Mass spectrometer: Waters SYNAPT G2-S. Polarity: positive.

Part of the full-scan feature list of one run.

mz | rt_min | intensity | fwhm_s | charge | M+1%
984.593 | 13.20 | 3.1e3 | 6 | - | -
1166.640 | 13.20 | 2.8e3 | 7 | - | -
1050.577 | 13.20 | 2.8e3 | 8 | - | -
933.117 | 13.20 | 2.7e3 | 6 | - | -
1169.640 | 13.20 | 2.3e3 | 6 | - | -
985.170 | 13.20 | 2.2e3 | 5 | - | -
1165.893 | 13.20 | 1.8e3 | 6 | - | -
1102.068 | 13.20 | 1.5e3 | 6 | - | -
1100.716 | 13.22 | 5.6e3 | 6 | - | -
1097.953 | 13.22 | 4.8e3 | 7 | - | -
984.744 | 13.22 | 4.3e3 | 7 | - | -
982.123 | 13.22 | 4.3e3 | 7 | - | -
1165.955 | 13.22 | 2.9e3 | 7 | 2 | 205
1101.894 | 13.22 | 1.9e3 | 7 | - | -
1169.570 | 13.22 | 1.9e3 | 8 | 3 | 165
982.645 | 13.22 | 1.7e3 | 7 | - | -
115.966 | 13.22 | 9.8e2 | 18 | - | -
1040.683 | 13.23 | 8.2e3 | 5 | - | -
1039.228 | 13.23 | 7.8e3 | 7 | 2 | 97
1166.014 | 13.23 | 6.6e3 | 7 | - | -
1169.260 | 13.23 | 5.6e3 | 8 | 1 | 115
984.857 | 13.25 | 7.0e3 | 6 | - | -
139.988 | 13.29 | 8.4e2 | 11 | - | -
145.030 | 13.32 | 1.2e3 | 13 | - | -
126.972 | 13.32 | 7.1e2 | 22 | - | -
262.857 | 13.32 | 4.8e2 | 19 | - | -
104.009 | 13.35 | 7.8e2 | 7 | - | -
247.893 | 13.35 | 7.3e2 | 12 | - | -
249.873 | 13.35 | 3.8e2 | 7 | - | -
392.815 | 13.37 | 5.2e2 | 18 | - | -
112.956 | 13.37 | 5.1e2 | 24 | - | -
137.988 | 13.39 | 2.0e3 | 31 | - | -
142.966 | 13.39 | 6.8e2 | 12 | - | -
158.962 | 13.39 | 6.3e2 | 18 | - | -
276.884 | 13.41 | 5.9e2 | 11 | - | -
275.887 | 13.41 | 5.1e2 | 10 | - | -
159.957 | 13.42 | 2.2e3 | 30 | - | -
117.935 | 13.42 | 6.0e2 | 11 | - | -
114.972 | 13.44 | 4.1e2 | 14 | - | -
130.967 | 13.47 | 5.2e2 | 29 | - | -
209.939 | 13.50 | 4.6e2 | 25 | - | -
233.904 | 13.50 | 4.2e2 | 34 | - | -
322.890 | 13.54 | 4.9e2 | 6 | - | -
130.978 | 13.54 | 4.6e2 | 17 | - | -
173.984 | 13.55 | 4.7e2 | 19 | - | -
180.985 | 13.59 | 5.6e2 | 16 | - | -
190.944 | 13.61 | 9.1e2 | 36 | - | -
121.019 | 13.62 | 8.4e2 | 40 | - | -
143.040 | 13.64 | 4.3e2 | 11 | - | -
190.933 | 13.67 | 3.9e2 | 11 | - | -
116.951 | 13.69 | 4.8e2 | 27 | - | -
237.935 | 13.71 | 4.2e2 | 21 | - | -
149.014 | 13.86 | 7.8e2 | 32 | - | -
144.035 | 13.89 | 8.2e2 | 31 | - | -
180.986 | 13.94 | 6.6e2 | 30 | - | -
241.016 | 14.14 | 3.9e2 | 12 | - | -
125.987 | 14.19 | 4.0e2 | 15 | - | -
214.918 | 14.43 | 5.3e2 | 11 | - | -
230.890 | 14.45 | 4.2e2 | 9 | - | -
179.991 | 14.54 | 4.6e2 | 15 | - | -
241.018 | 14.75 | 4.5e2 | 6 | - | -
